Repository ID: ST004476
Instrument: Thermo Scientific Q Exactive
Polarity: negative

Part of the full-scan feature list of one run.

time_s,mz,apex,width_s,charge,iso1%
420,461.658,2.6e5,11,-,-
420,604.331,2.3e5,9,-,-
420,841.334,1.9e5,4,-,-
420,485.092,1.4e5,4,-,-
420,535.656,1.3e5,6,-,-
420,285.126,1.2e5,7,-,-
420,981.675,1.1e5,10,-,-
420,465.485,7.3e4,2,-,-
420,130.996,6.9e4,3,-,-
420,929.007,6.5e4,3,-,-
421,597.494,4.3e5,14,-,-
421,307.974,3.3e5,15,-,-
421,433.492,3.1e5,13,-,-
421,786.001,3.0e5,7,-,-
421,946.008,3.0e5,12,-,-
421,587.329,3.0e5,11,-,-
421,872.675,2.9e5,3,-,-
421,978.015,2.6e5,13,-,-
421,639.666,2.4e5,12,-,-
421,661.994,1.9e5,9,-,-
421,695.000,1.8e5,9,-,-
421,839.502,1.6e5,7,-,-
421,143.970,1.6e5,14,-,-
421,787.665,1.5e5,10,-,-
421,729.003,1.5e5,15,-,-
421,703.501,1.5e5,4,-,-
421,393.650,1.3e5,14,-,-
421,705.498,1.2e5,4,-,-
421,382.985,9.4e4,2,-,-
421,915.513,9.3e4,2,-,-
421,961.677,9.0e4,2,-,-
421,624.994,2.7e5,17,-,-
421,764.672,2.4e5,5,-,-
421,644.327,1.9e5,2,-,-
421,932.258,1.7e5,6,1,54
421,757.503,1.3e5,14,-,-
421,942.681,1.1e5,3,-,-
421,198.970,1.0e5,19,-,-
421,982.339,7.9e4,2,-,-
421,381.986,7.4e4,5,-,-
421,621.999,3.8e5,13,-,-
421,819.007,2.0e5,10,-,-
421,463.488,1.5e5,16,-,-
421,194.976,1.5e5,15,-,-
421,498.658,1.3e5,7,-,-
421,303.013,1.3e5,7,-,-
421,696.995,1.2e5,14,-,-
421,306.938,6.9e4,3,-,-
422,640.332,4.0e5,10,-,-
422,622.664,2.6e5,4,-,-
422,486.495,2.5e5,13,-,-
422,925.677,1.9e5,9,-,-
422,918.508,1.6e5,12,-,-
422,467.982,1.4e5,14,-,-
422,906.255,1.3e5,6,-,-
422,890.009,1.3e5,11,2,87
422,733.331,9.5e4,13,-,-
422,551.661,9.0e4,2,-,-
422,410.485,9.0e4,6,-,-
422,359.460,8.1e4,4,-,-
422,870.014,7.7e4,4,-,-
422,171.004,7.5e4,2,-,-
422,659.997,3.6e5,12,-,-
422,390.987,2.5e5,9,-,-
422,799.342,2.2e5,8,-,-
422,838.504,2.0e5,6,-,-
422,834.011,2.0e5,12,-,-
422,841.001,1.8e5,13,-,-
422,247.980,1.8e5,9,-,-
422,555.322,1.5e5,6,-,-
422,931.258,1.5e5,7,-,-
422,694.334,1.3e5,13,-,-
422,677.997,1.1e5,10,-,-
422,803.002,1.1e5,16,-,-
422,976.684,1.1e5,9,-,-
422,194.066,8.3e4,29,-,-
422,89.942,7.5e4,2,-,-
423,164.836,4.7e5,1,-,-
423,439.483,4.2e5,14,-,-
423,658.666,4.0e5,13,-,-
423,622.998,3.6e5,15,-,-
423,800.674,3.5e5,10,-,-
423,658.000,3.4e5,11,-,-
423,70.926,2.0e5,9,-,-
423,249.977,1.9e5,15,-,-
423,534.992,1.5e5,13,-,-
423,919.506,1.3e5,15,-,-
423,511.998,1.3e5,14,-,-
423,627.990,1.1e5,5,-,-
423,979.679,1.0e5,10,-,-
423,903.259,1.0e5,4,2,161
423,430.982,9.7e4,7,-,-
423,942.514,9.0e4,2,-,-
423,193.892,8.2e4,11,-,-
423,543.492,4.8e5,15,-,-
423,551.328,4.6e5,12,-,-
423,515.326,4.5e5,12,-,-
423,730.003,3.5e5,10,-,-
423,982.009,3.3e5,8,-,-
423,571.991,3.2e5,11,1,47
423,605.662,3.1e5,11,-,-
423,598.493,3.1e5,14,-,-
423,625.993,3.0e5,14,-,-
423,730.668,2.8e5,5,-,-
423,589.326,2.8e5,7,-,-
423,677.665,2.7e5,11,-,-
423,567.997,2.4e5,13,-,-
423,586.664,2.4e5,10,-,-
423,643.661,2.4e5,10,-,-
423,661.328,2.4e5,7,-,-
423,549.996,2.4e5,10,-,-
423,835.010,2.2e5,12,-,-
423,927.009,2.1e5,11,-,-
423,589.990,2.1e5,3,-,-
423,731.333,2.0e5,10,-,-
423,820.338,1.7e5,13,-,-
423,818.340,1.7e5,4,-,-
423,534.325,1.6e5,9,-,-
423,702.502,1.5e5,9,-,-
423,494.483,1.4e5,12,-,-
423,784.669,1.3e5,6,-,-
423,731.500,1.2e5,7,-,-
423,984.006,1.2e5,7,-,-
423,552.992,1.1e5,3,-,-
423,676.000,1.1e5,13,3,193
423,798.676,1.1e5,2,-,-
423,497.326,1.0e5,1,-,-
423,835.675,9.4e4,3,-,-
423,822.334,9.3e4,6,-,-
423,755.505,8.4e4,12,-,-
423,334.475,7.7e4,2,-,-
423,405.992,4.3e5,16,-,-
423,568.996,3.7e5,11,-,-
423,553.991,3.5e5,15,-,-
423,479.325,3.3e5,13,-,-
423,606.328,3.2e5,13,-,-
423,482.654,3.1e5,12,-,-
423,447.984,2.3e5,9,-,-
423,624.661,2.2e5,8,-,-
423,231.953,1.9e5,14,-,-
423,500.655,1.4e5,6,-,-
423,427.986,1.3e5,6,-,-
423,876.004,1.2e5,8,-,-
423,317.137,1.1e5,5,-,-
423,733.996,1.0e5,6,-,-
424,519.986,4.6e5,21,1,25
424,803.336,4.2e5,13,-,-
424,785.668,4.2e5,16,-,-
424,274.483,4.1e5,17,-,-
424,413.980,4.0e5,16,-,-
424,569.994,3.9e5,13,-,-
424,781.674,2.3e5,15,3,86
424,483.320,2.1e5,12,-,-
424,872.008,2.0e5,11,-,-
424,917.509,1.7e5,11,-,-
424,502.319,1.7e5,13,-,-
424,891.009,1.7e5,7,-,-
424,424.991,1.6e5,7,-,-
424,254.970,1.6e5,13,-,-
424,478.660,1.4e5,11,-,-
424,358.480,1.4e5,16,-,-
424,656.668,1.4e5,11,-,-
424,904.758,1.2e5,5,-,-
424,331.978,1.1e5,6,-,-
424,196.064,1.1e5,19,-,-
424,730.502,1.0e5,3,-,-
424,443.990,4.9e5,12,-,-
424,980.012,4.7e5,7,1,30
424,802.005,4.6e5,9,-,-
424,544.491,4.4e5,13,-,-
424,462.323,4.1e5,11,-,-
424,944.011,4.1e5,12,1,87
424,459.994,4.0e5,12,-,-
424,304.978,3.9e5,12,-,-
424,642.329,3.2e5,12,-,-
424,360.977,3.1e5,12,-,-
424,767.335,3.0e5,12,-,-
424,768.001,3.0e5,3,-,-
424,411.317,2.8e5,8,-,-
424,765.338,2.8e5,9,-,-
424,873.341,2.5e5,12,-,-
424,697.995,2.4e5,11,-,-
424,675.667,2.2e5,6,-,-
424,728.006,2.2e5,4,-,-
424,607.659,2.2e5,11,-,-
424,692.004,2.1e5,13,-,-
424,945.509,2.1e5,8,-,-
424,430.316,2.1e5,8,-,-
424,943.511,2.0e5,4,-,-
424,983.340,2.0e5,8,-,-
424,947.007,2.0e5,3,1,61
424,540.496,1.9e5,11,-,-
424,764.006,1.7e5,12,-,-
424,926.342,1.7e5,10,-,-
424,106.041,1.4e5,3,-,-
424,817.674,1.4e5,7,-,-
424,945.342,1.4e5,18,-,-
424,835.509,1.3e5,4,-,-
424,704.500,1.3e5,14,-,-
424,489.990,1.2e5,9,-,-
424,128.905,7.6e4,2,-,-
424,787.999,7.6e4,8,-,-
424,479.991,4.7e5,9,-,-
424,277.478,4.6e5,12,-,-
424,463.655,4.1e5,10,-,-
424,697.329,4.1e5,10,-,-
424,978.680,3.8e5,4,-,-
424,464.320,3.5e5,10,-,-
424,692.670,3.4e5,12,1,49
424,518.655,3.3e5,12,-,-
424,587.995,2.8e5,11,-,-
424,599.491,2.4e5,14,1,56
424,781.008,2.1e5,11,-,-
424,747.669,1.7e5,8,-,-
424,382.985,1.1e5,7,-,-
424,840.333,9.3e4,12,-,-
424,501.320,8.8e4,2,-,-
424,638.336,8.7e4,7,-,-
424,437.985,8.4e4,3,-,-
425,326.487,4.4e5,24,-,-
425,640.998,4.4e5,7,-,-
425,802.671,4.3e5,11,-,-
425,570.993,4.2e5,12,-,-
425,410.652,4.1e5,13,-,-
425,835.343,3.7e5,12,-,-
425,659.332,3.7e5,14,-,-
425,541.495,3.5e5,13,-,-
425,278.477,2.2e5,12,-,-
425,731.000,2.0e5,12,-,-
425,196.973,1.9e5,22,-,-
425,728.670,1.9e5,7,-,-
425,355.484,1.5e5,12,-,-
425,783.338,1.5e5,9,-,-
425,768.667,1.4e5,14,-,-
425,566.999,1.4e5,12,-,-
425,462.489,1.2e5,12,-,-
425,409.486,1.1e5,5,-,-
425,465.485,1.1e5,7,-,-
425,801.671,1.0e5,7,-,-
425,532.993,1.0e5,2,-,-
425,929.008,1.0e5,9,-,-
425,409.320,4.7e5,12,-,-
425,979.347,4.0e5,12,1,32
425,545.489,3.6e5,10,-,-
425,447.318,3.5e5,11,-,-
425,642.995,3.2e5,7,-,-
425,660.663,2.8e5,9,-,-
425,392.318,2.7e5,11,-,-
425,943.012,1.9e5,13,-,-
425,874.672,1.7e5,12,-,-
425,201.967,1.6e5,16,-,-
425,917.010,1.5e5,11,-,-
425,905.757,1.4e5,2,-,-
425,436.986,1.2e5,8,-,-
425,802.337,1.1e5,11,-,-
425,550.662,3.7e5,9,-,-
425,982.674,2.6e5,6,-,-
425,176.952,2.2e5,27,-,-
425,657.334,1.9e5,4,-,-
425,130.996,1.0e5,16,-,-
425,691.339,8.6e4,7,-,-
425,300.984,5.0e5,15,-,-
425,676.999,3.3e5,12,-,-
425,493.485,3.0e5,14,-,-
425,129.940,1.9e5,14,-,-
425,675.002,1.9e5,12,-,-
425,392.984,1.8e5,9,-,-
425,942.014,1.5e5,13,-,-
425,233.950,1.3e5,15,-,-
425,749.001,1.2e5,7,-,-
425,549.331,1.2e5,4,-,-
425,410.485,1.1e5,2,-,-
425,415.977,1.0e5,13,-,-
425,435.988,9.7e4,3,-,-
425,747.004,9.2e4,6,-,-
426,980.677,4.7e5,11,-,-
426,458.995,4.5e5,16,-,-
426,406.990,4.3e5,11,-,-
426,429.651,3.9e5,11,-,-
426,641.664,3.6e5,13,-,-
426,359.978,3.6e5,18,-,-
426,787.000,3.4e5,10,-,-
426,333.477,3.0e5,16,-,-
426,800.008,2.8e5,12,-,-
426,604.996,2.5e5,6,-,-
426,874.007,2.4e5,5,-,-
426,519.320,2.4e5,9,-,-
426,944.511,2.3e5,8,-,-
426,678.331,2.2e5,11,-,-
426,875.337,1.9e5,12,-,-
426,729.336,1.9e5,7,-,-
426,977.349,1.8e5,8,-,-
426,805.333,1.7e5,10,-,-
426,603.665,1.6e5,4,-,-
426,927.671,1.5e5,6,-,-
426,328.982,1.5e5,15,-,-
426,590.657,1.4e5,10,-,-
426,930.261,1.3e5,20,2,118
426,387.479,1.2e5,10,-,-
426,570.327,1.2e5,2,-,-
426,749.667,1.2e5,6,-,-
426,229.955,1.1e5,12,-,-
426,780.344,9.6e4,3,-,-
426,902.763,9.1e4,4,-,-
426,983.002,8.9e4,3,-,-
426,94.990,8.8e4,8,-,-
426,279.475,7.9e4,3,-,-
426,623.996,4.8e5,17,-,-
426,839.337,4.3e5,12,-,-
426,981.344,3.7e5,9,-,-
426,595.497,3.6e5,15,-,-
426,731.999,3.4e5,10,-,-
426,804.002,3.3e5,11,-,-
426,496.328,3.2e5,9,1,39
426,391.653,2.9e5,6,-,-
426,594.499,2.9e5,12,-,-
426,514.661,2.7e5,12,-,-
426,840.669,2.7e5,11,-,-
426,678.996,2.1e5,15,-,-
426,465.652,2.0e5,13,-,-
426,499.989,1.9e5,3,-,-
426,546.488,1.8e5,13,1,55
426,837.505,1.8e5,9,-,-
426,357.481,1.7e5,12,-,-
426,533.659,1.7e5,10,-,-
426,495.662,1.6e5,8,-,-
426,943.346,1.6e5,9,-,-
426,946.673,1.5e5,8,-,-
426,931.760,1.5e5,6,-,-
426,464.487,1.4e5,14,-,-
426,763.340,1.3e5,11,-,-
426,699.327,1.2e5,6,-,-
426,928.339,1.1e5,4,-,-
426,251.974,7.8e4,3,-,-
426,920.502,7.3e4,2,-,-
426,178.949,2.9e5,28,-,-
426,804.667,2.0e5,11,-,-
426,834.677,1.9e5,17,-,-
426,329.981,1.8e5,13,-,-
426,356.483,1.7e5,18,-,-
426,732.665,1.5e5,9,3,88
426,705.497,1.5e5,7,-,-
426,626.992,1.4e5,8,-,-
426,379.490,1.4e5,13,-,-
426,892.006,1.4e5,19,-,-
426,839.503,1.3e5,6,1,65
426,916.512,1.3e5,4,-,-
426,839.669,1.3e5,15,-,-
426,407.323,1.2e5,17,-,-
426,170.024,9.1e4,2,-,-
426,782.673,7.4e4,2,-,-
427,408.655,4.5e5,10,-,-
427,443.324,3.2e5,12,-,-
427,440.481,1.9e5,11,-,-
427,330.979,1.6e5,17,-,-
427,448.650,1.6e5,10,-,-
427,904.260,1.5e5,3,-,-
427,758.502,1.5e5,12,-,-
427,180.947,1.4e5,29,-,-
427,383.983,1.1e5,10,-,-
427,552.327,1.1e5,4,-,-
427,979.013,7.9e4,5,-,-
427,518.988,3.9e5,12,-,-
427,766.004,3.0e5,11,-,-
427,623.330,2.3e5,7,-,-
427,698.661,1.6e5,13,-,-
427,836.507,1.6e5,14,-,-
427,141.973,1.6e5,16,-,-
427,821.669,1.5e5,5,-,-
427,695.665,1.4e5,12,-,-
427,427.987,8.3e4,2,-,-
427,89.942,7.6e4,7,-,-
427,425.657,3.3e5,13,-,-
427,606.994,3.0e5,8,-,-
427,554.656,2.8e5,11,-,-
427,786.334,2.6e5,14,-,-
427,838.337,2.2e5,8,-,-
427,468.980,2.0e5,19,-,-
427,842.000,1.9e5,11,-,-
427,625.327,1.7e5,12,-,-
427,608.325,1.7e5,16,-,-
427,919.007,1.6e5,7,-,-
427,891.507,1.6e5,13,-,-
427,273.484,1.6e5,12,-,-
427,390.321,1.4e5,15,-,-
427,442.659,1.3e5,13,-,-
427,639.001,1.3e5,13,-,-
427,620.002,1.3e5,11,-,-
427,696.995,1.2e5,5,-,-
427,756.503,1.2e5,12,-,-
427,876.003,1.2e5,3,-,-
427,521.983,1.2e5,13,-,-
427,331.961,1.1e5,2,-,-
427,512.997,1.1e5,13,-,-
427,428.652,1.0e5,2,-,-
427,112.914,1.0e5,10,-,-
428,412.981,3.6e5,14,-,-
428,944.677,1.5e5,9,-,-
428,769.332,1.3e5,8,-,-
428,497.992,1.3e5,13,-,-
